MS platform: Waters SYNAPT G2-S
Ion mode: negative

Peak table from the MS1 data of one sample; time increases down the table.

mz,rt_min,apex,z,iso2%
469.014,3.65,7.6e2,-,-
769.088,3.65,7.5e2,-,-
258.041,3.65,6.9e2,-,-
355.022,3.65,6.7e2,-,-
604.987,3.65,6.7e2,-,-
74.025,3.65,6.1e2,-,-
242.048,3.65,5.9e2,-,-
349.012,3.65,5.6e2,-,-
423.008,3.65,5.5e2,-,-
634.116,3.65,5.5e2,-,-
497.014,3.65,5.4e2,-,-
130.066,3.65,5.0e2,-,-
160.097,3.65,5.0e2,-,-
746.979,3.65,4.9e2,-,-
672.975,3.65,4.5e2,-,-
413.181,3.65,4.1e2,-,-
490.999,3.67,5.3e2,-,-
128.036,3.67,4.7e2,-,-
303.007,3.67,4.4e2,-,-
187.109,3.71,2.3e3,1,-
255.096,3.71,1.0e3,-,-
272.882,3.73,4.3e2,-,-
456.897,3.73,4.1e2,-,-
322.906,3.75,4.1e2,-,-
237.980,3.78,1.4e3,-,-
576.143,3.78,9.1e2,-,-
169.992,3.78,8.1e2,-,-
126.002,3.78,8.0e2,-,-
299.948,3.78,4.8e2,-,-
441.940,3.78,4.6e2,-,-
582.190,3.80,1.7e3,1,-
309.094,3.80,1.6e3,-,-
339.867,3.80,9.2e2,-,-
326.042,3.80,6.0e2,-,-
277.123,3.80,4.1e2,-,-
304.061,3.82,8.7e2,-,-
298.942,3.85,6.9e2,-,-
144.046,3.85,5.6e2,-,-
230.068,3.85,4.8e2,-,-
333.984,3.85,4.3e2,-,-
281.111,3.88,1.6e3,-,-
259.130,3.88,1.0e3,-,-
349.099,3.88,6.3e2,-,-
307.093,3.88,5.5e2,-,-
128.035,3.88,4.8e2,-,-
515.058,3.91,1.2e3,-,-
407.201,3.91,1.2e3,-,-
505.199,3.91,1.0e3,-,-
437.213,3.91,8.1e2,-,-
483.217,3.91,5.7e2,-,-
641.174,3.91,5.5e2,-,-
475.189,3.91,5.5e2,-,-
618.137,3.91,4.4e2,-,-
573.186,3.91,4.4e2,-,-
252.087,3.93,1.4e3,-,-
515.055,3.93,9.8e2,-,-
537.040,3.93,4.4e2,-,-
220.065,3.95,1.6e3,-,-
288.052,3.95,6.7e2,-,-
212.003,3.96,1.0e3,1,-
166.911,4.00,6.4e2,-,-
288.109,4.00,6.1e2,-,-
466.229,4.00,4.1e2,-,-
204.028,4.02,4.6e3,1,-
690.186,4.02,2.7e3,-,-
340.002,4.02,2.2e3,-,-
407.989,4.02,1.8e3,-,-
265.998,4.02,1.2e3,-,-
74.025,4.02,1.1e3,-,-
333.985,4.02,9.9e2,-,-
475.976,4.02,9.8e2,1,-
431.044,4.02,9.1e2,-,-
401.972,4.02,9.0e2,-,-
123.033,4.02,8.9e2,-,-
288.040,4.02,8.2e2,-,-
206.043,4.02,7.1e2,-,-
543.964,4.02,6.7e2,-,-
430.033,4.02,6.5e2,-,-
469.959,4.02,6.3e2,-,-
362.044,4.02,5.9e2,-,-
294.057,4.02,5.0e2,-,-
617.134,4.03,1.9e3,-,-
437.086,4.03,1.4e3,-,-
639.114,4.03,8.6e2,-,-
363.117,4.03,8.6e2,-,-
339.153,4.03,6.3e2,-,-
356.027,4.03,5.8e2,-,-
455.095,4.03,5.1e2,-,-
261.985,4.03,4.5e2,-,-
295.128,4.06,1.9e3,1,-
221.093,4.08,2.3e3,1,-
289.080,4.08,8.1e2,-,-
308.098,4.11,8.5e2,-,-
393.186,4.15,8.9e2,-,-
382.897,4.15,4.8e2,-,-
659.252,4.15,4.2e2,-,-
368.169,4.16,9.6e2,-,-
592.872,4.16,4.1e2,-,-
408.090,4.20,1.5e3,-,-
433.113,4.20,1.4e3,-,-
293.151,4.20,6.5e2,-,-
188.093,4.22,3.9e3,-,-
227.140,4.22,3.0e3,1,-
389.192,4.22,1.4e3,-,-
256.080,4.22,7.0e2,-,-
430.071,4.22,6.8e2,-,-
134.048,4.24,3.8e3,-,-
296.082,4.24,2.1e3,1,-
178.052,4.24,1.1e3,-,-
246.038,4.24,5.2e2,-,-
107.051,4.24,4.4e2,-,-
219.028,4.26,3.1e3,1,-
151.040,4.26,2.2e3,-,-
308.996,4.26,2.1e3,1,-
241.010,4.26,1.7e3,-,-
369.033,4.26,1.4e3,-,-
280.999,4.26,1.2e3,-,-
342.088,4.26,1.2e3,-,-
376.985,4.26,1.2e3,-,-
444.971,4.26,1.1e3,-,-
512.958,4.26,1.0e3,-,-
173.022,4.26,9.4e2,-,-
234.993,4.26,5.8e2,-,-
287.015,4.26,5.8e2,-,-
438.954,4.26,5.2e2,-,-
506.939,4.26,4.9e2,-,-
580.944,4.26,4.8e2,-,-
348.984,4.26,4.1e2,-,-
335.135,4.30,4.7e2,-,-
447.222,4.31,1.5e3,1,-
766.371,4.31,9.4e2,1,-
102.957,4.31,6.6e2,-,-
660.238,4.31,6.6e2,-,-
515.209,4.31,5.5e2,-,-
298.942,4.33,9.2e2,-,-
239.903,4.38,6.4e2,-,-
254.917,4.38,5.2e2,-,-
633.201,4.40,1.4e3,-,-
181.048,4.44,3.1e3,-,-
249.036,4.44,1.7e3,-,-
159.067,4.44,1.5e3,-,-
213.038,4.44,9.9e2,-,-
317.022,4.44,8.2e2,-,-
385.010,4.44,6.4e2,-,-
275.008,4.44,5.6e2,-,-
243.019,4.44,5.2e2,-,-
199.059,4.44,4.5e2,-,-
311.005,4.44,4.5e2,-,-
131.071,4.44,4.0e2,-,-
349.014,4.46,7.0e2,-,-
186.930,4.46,4.9e2,-,-
211.018,4.48,2.5e3,1,-
293.078,4.50,2.3e3,1,-
518.869,4.51,9.5e2,-,-
240.911,4.51,7.6e2,-,-
366.080,4.53,5.9e2,-,-
356.582,4.53,4.5e2,-,-
178.051,4.55,8.9e2,-,-
656.883,4.55,4.7e2,-,-
213.964,4.56,1.8e3,-,-
168.989,4.56,1.8e3,-,-
131.062,4.56,6.1e2,-,-
185.028,4.56,4.7e2,-,-
356.081,4.58,1.4e3,-,-
466.854,4.58,4.5e2,-,-
353.035,4.61,4.1e2,-,-
258.099,4.63,1.4e3,-,-
326.085,4.63,8.1e2,-,-
121.030,4.66,1.1e3,-,-
319.137,4.66,9.7e2,-,-
172.958,4.66,4.9e2,-,-
394.161,4.70,2.1e3,-,-
446.904,4.70,1.1e3,-,-
154.948,4.70,7.3e2,-,-
386.131,4.70,5.0e2,-,-
654.840,4.71,4.4e2,-,-
427.172,4.73,1.4e3,-,-
131.071,4.73,4.2e2,-,-
337.038,4.73,4.0e2,-,-
229.156,4.75,5.2e2,-,-
395.206,4.75,5.0e2,-,-
255.088,4.76,3.3e3,1,-
375.131,4.76,2.8e3,1,-
158.082,4.79,1.3e3,-,-
192.067,4.79,1.1e3,-,-
260.054,4.79,8.6e2,-,-
843.492,4.79,6.3e2,-,-
403.077,4.81,4.7e2,-,-
249.964,4.81,4.2e2,-,-
447.065,4.83,2.3e3,1,-
218.982,4.83,4.3e2,-,-
656.882,4.84,5.9e2,-,-
285.169,4.86,2.3e3,1,-
353.157,4.86,1.1e3,1,-
582.879,4.86,6.2e2,1,-
495.207,4.86,5.9e2,-,-
243.135,4.86,4.9e2,-,-
195.913,4.86,4.2e2,-,-
242.103,4.88,8.3e2,-,-
310.090,4.88,6.9e2,1,-
284.161,4.88,5.0e2,-,-
212.093,4.90,9.6e2,-,-
654.843,4.90,4.9e2,-,-
592.874,4.90,4.6e2,-,-
377.190,4.90,4.4e2,-,-
151.026,4.91,1.0e3,-,-
650.866,4.91,4.6e2,-,-
314.907,4.91,4.4e2,-,-
384.934,4.93,2.8e3,-,-
172.098,4.93,1.1e3,-,-
238.931,4.95,7.2e2,-,-
304.914,4.98,9.9e2,-,-
263.114,4.98,8.5e2,-,-
348.086,4.99,2.3e3,-,-
168.990,4.99,2.0e3,-,-
370.068,4.99,1.0e3,-,-
436.172,4.99,7.2e2,-,-
458.155,4.99,6.5e2,-,-
292.925,4.99,6.0e2,-,-
460.036,4.99,4.1e2,-,-
392.050,5.01,6.5e2,-,-
241.073,5.03,4.5e2,-,-
520.909,5.04,1.6e3,-,-
145.066,5.04,9.8e2,-,-
323.016,5.04,8.5e2,-,-
257.043,5.04,6.3e2,-,-
329.112,5.06,1.0e3,-,-
283.264,5.06,7.5e2,-,-
660.862,5.06,4.1e2,-,-
261.124,5.08,1.9e3,1,-
524.884,5.08,4.9e2,-,-
724.871,5.10,4.4e2,-,-
588.896,5.13,1.2e3,-,-
254.926,5.13,5.0e2,-,-
242.943,5.16,3.1e3,-,-
192.067,5.16,1.1e3,-,-
743.402,5.18,2.8e3,1,6
172.098,5.18,2.4e3,-,-
130.088,5.18,1.1e3,-,-
240.086,5.18,8.3e2,-,-
765.381,5.18,4.2e2,-,-
404.192,5.19,4.0e3,1,-
472.179,5.19,1.4e3,-,-
321.857,5.19,4.6e2,-,-
534.839,5.19,4.5e2,-,-
713.381,5.21,8.0e2,1,-
586.855,5.21,6.8e2,-,-
378.917,5.23,2.5e3,-,-
310.930,5.23,2.1e3,-,-
306.918,5.23,7.5e2,-,-
164.928,5.23,5.0e2,-,-
434.917,5.23,4.5e2,-,-
512.850,5.23,4.5e2,-,-
207.012,5.24,1.4e3,1,-
456.896,5.24,5.2e2,-,-
514.892,5.28,9.3e2,-,-
201.114,5.28,4.3e2,-,-
456.900,5.30,6.1e2,-,-
394.153,5.30,4.3e2,-,-
316.947,5.31,4.4e3,-,-
284.079,5.31,1.3e3,-,-
398.901,5.34,4.2e2,-,-
208.062,5.34,4.1e2,-,-
224.938,5.36,1.1e3,-,-
625.325,5.36,4.8e2,-,-
434.912,5.36,4.0e2,-,-
211.018,5.38,3.2e3,-,-
381.214,5.38,5.2e2,-,-
444.865,5.38,4.8e2,-,-
172.098,5.39,1.3e3,-,-
572.303,5.39,5.8e2,-,-
184.098,5.41,9.0e2,-,-
530.278,5.43,1.3e3,1,-
330.914,5.43,4.2e2,-,-
482.199,5.43,4.1e2,-,-
696.366,5.44,9.9e2,-,-
338.083,5.44,9.8e2,-,-
406.070,5.44,9.0e2,-,-
474.056,5.44,6.4e2,-,-
286.061,5.44,5.2e2,-,-
359.124,5.46,2.9e3,1,-
403.087,5.46,1.5e3,-,-
158.119,5.46,8.1e2,-,-
332.065,5.46,6.1e2,-,-
178.933,5.46,5.4e2,-,-
542.047,5.46,4.6e2,-,-
610.031,5.46,4.3e2,-,-
381.106,5.48,1.4e3,1,-
315.134,5.48,7.4e2,-,-
508.875,5.48,4.1e2,-,-
173.082,5.52,4.5e3,1,-
263.051,5.52,2.2e3,-,-
331.038,5.52,9.9e2,-,-
111.082,5.52,9.8e2,-,-
257.034,5.52,8.8e2,-,-
399.025,5.52,6.7e2,-,-
467.010,5.52,4.5e2,-,-
206.082,5.54,2.6e3,1,-
274.070,5.54,8.7e2,-,-
164.071,5.54,7.9e2,-,-
218.082,5.54,4.7e2,-,-
360.913,5.56,8.0e2,-,-
450.882,5.58,1.2e3,-,-
284.078,5.58,8.1e2,-,-
308.073,5.58,5.1e2,-,-
240.085,5.59,3.5e3,1,-
74.025,5.59,1.5e3,-,-
302.056,5.59,8.0e2,-,-
376.059,5.59,7.1e2,-,-
654.843,5.59,4.7e2,-,-
370.043,5.59,4.5e2,-,-
381.227,5.61,1.9e3,1,-
444.046,5.61,6.6e2,-,-
582.879,5.61,6.3e2,-,-
800.349,5.63,9.0e2,-,-
180.973,5.64,2.8e3,-,-
452.921,5.64,1.9e3,-,-
778.371,5.64,1.6e3,1,-
212.093,5.64,9.7e2,-,-
154.947,5.64,9.0e2,-,-
280.080,5.64,5.7e2,-,-
524.886,5.64,5.2e2,-,-
317.951,5.66,6.2e2,-,-
130.967,5.68,2.7e3,-,-
330.880,5.71,5.7e2,-,-
320.116,5.71,5.5e2,-,-
304.080,5.74,2.7e3,1,-
508.041,5.74,5.0e2,-,-
88.041,5.74,4.8e2,-,-
349.150,5.76,6.3e2,-,-
289.886,5.76,5.3e2,-,-
201.113,5.76,4.9e2,-,-
528.263,5.78,1.1e3,1,-
272.052,5.78,5.3e2,-,-
531.281,5.78,4.2e2,-,-
146.961,5.79,1.2e3,-,-
204.067,5.81,1.5e3,1,-
348.147,5.81,5.4e2,-,-
524.881,5.81,4.1e2,-,-
254.926,5.84,4.9e2,-,-
436.122,5.86,9.2e2,-,-
248.091,5.86,4.8e2,-,-
586.254,5.89,4.9e2,-,-
392.884,5.89,4.8e2,-,-
470.172,5.89,4.3e2,-,-
640.810,5.92,8.2e2,2,-
290.948,5.92,4.8e2,-,-
379.212,5.94,3.4e3,1,-
256.119,5.94,3.3e3,1,-
324.106,5.94,2.7e3,1,-
163.034,5.94,1.5e3,-,-
447.200,5.94,1.5e3,-,-
262.928,5.94,5.8e2,-,-
388.994,5.94,5.6e2,-,-
310.060,5.94,5.4e2,-,-
182.118,5.94,5.3e2,-,-
299.161,5.96,8.9e2,-,-
328.078,5.96,7.0e2,-,-
178.021,5.96,5.6e2,-,-
137.025,5.96,5.3e2,-,-
1042.542,5.96,4.1e2,-,-
275.102,5.98,7.5e2,-,-
382.895,5.98,7.1e2,-,-
387.202,5.99,2.3e3,1,-
455.189,5.99,1.1e3,-,-
186.114,5.99,5.6e2,-,-
260.932,5.99,5.2e2,-,-
530.278,6.01,4.7e3,-,-
755.388,6.01,1.7e3,-,-
598.264,6.01,6.8e2,-,-
777.372,6.01,4.7e2,-,-
469.073,6.01,4.7e2,-,-
447.091,6.01,4.1e2,-,-
424.154,6.04,9.5e2,-,-
359.020,6.04,6.2e2,-,-
366.928,6.04,4.7e2,-,-
243.089,6.07,1.4e3,-,-
568.253,6.07,1.2e3,-,-
335.982,6.07,6.3e2,-,-
158.975,6.07,6.2e2,-,-
582.876,6.07,5.4e2,-,-
251.091,6.07,5.0e2,-,-
383.229,6.07,4.3e2,-,-
582.271,6.09,1.6e3,1,-
349.201,6.09,8.9e2,-,-
199.097,6.09,7.2e2,-,-
144.046,6.11,2.0e3,-,-
417.119,6.11,1.6e3,1,-
439.101,6.11,7.7e2,-,-
257.082,6.11,6.1e2,-,-
149.061,6.11,5.1e2,-,-
290.103,6.12,2.3e3,-,-
351.018,6.12,6.1e2,-,-
365.196,6.12,6.1e2,-,-
272.054,6.12,4.7e2,-,-
382.893,6.14,5.3e2,-,-
541.100,6.14,4.4e2,-,-
154.947,6.16,9.0e2,-,-
315.098,6.16,7.1e2,-,-
351.216,6.16,6.7e2,-,-
